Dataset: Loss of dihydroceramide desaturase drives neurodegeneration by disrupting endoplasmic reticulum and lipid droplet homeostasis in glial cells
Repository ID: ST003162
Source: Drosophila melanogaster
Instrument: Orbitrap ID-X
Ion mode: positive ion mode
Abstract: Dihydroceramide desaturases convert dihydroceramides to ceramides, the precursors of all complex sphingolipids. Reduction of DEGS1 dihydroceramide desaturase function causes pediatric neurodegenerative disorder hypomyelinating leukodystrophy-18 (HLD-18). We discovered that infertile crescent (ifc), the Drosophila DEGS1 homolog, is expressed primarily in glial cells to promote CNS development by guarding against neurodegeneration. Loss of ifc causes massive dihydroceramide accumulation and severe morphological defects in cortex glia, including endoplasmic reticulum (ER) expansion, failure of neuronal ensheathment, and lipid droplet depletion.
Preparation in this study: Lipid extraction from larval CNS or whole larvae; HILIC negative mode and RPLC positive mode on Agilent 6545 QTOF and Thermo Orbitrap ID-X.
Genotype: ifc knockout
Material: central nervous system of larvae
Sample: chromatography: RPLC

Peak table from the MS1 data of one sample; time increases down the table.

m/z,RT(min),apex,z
887.507,15.56,7.1e4,2
881.503,15.56,6.5e4,-
876.514,15.56,6.3e4,2
1202.823,15.56,4.3e4,-
789.040,15.56,4.1e4,-
944.489,15.56,4.0e4,-
910.509,15.57,9.3e4,-
1236.826,15.57,9.0e4,-
760.615,15.57,7.6e4,-
849.633,15.57,5.8e4,-
787.065,15.57,5.5e4,1
1260.784,15.57,5.0e4,-
1247.312,15.57,4.9e4,2
878.523,15.57,4.9e4,-
860.516,15.57,4.5e4,-
980.503,15.57,4.2e4,-
877.261,15.57,2.2e5,-
777.542,15.57,1.8e5,-
879.260,15.57,1.4e5,1
728.522,15.57,1.4e5,-
879.524,15.57,1.1e5,1
1258.806,15.57,9.0e4,-
994.463,15.57,8.2e4,-
892.278,15.57,7.0e4,-
628.213,15.57,6.7e4,-
1001.482,15.57,6.1e4,-
982.455,15.57,4.3e4,-
744.554,15.57,4.2e4,-
1154.460,15.58,6.6e4,-
398.762,15.58,5.2e4,-
525.046,15.58,5.1e4,-
1132.478,15.58,4.9e4,-
894.276,15.58,4.8e4,-
819.631,15.58,4.0e4,-
933.514,15.58,3.9e4,-
806.492,15.58,9.8e4,1
820.031,15.58,4.7e4,2
979.500,15.59,1.2e5,-
1000.479,15.59,1.0e5,-
891.277,15.59,8.9e4,-
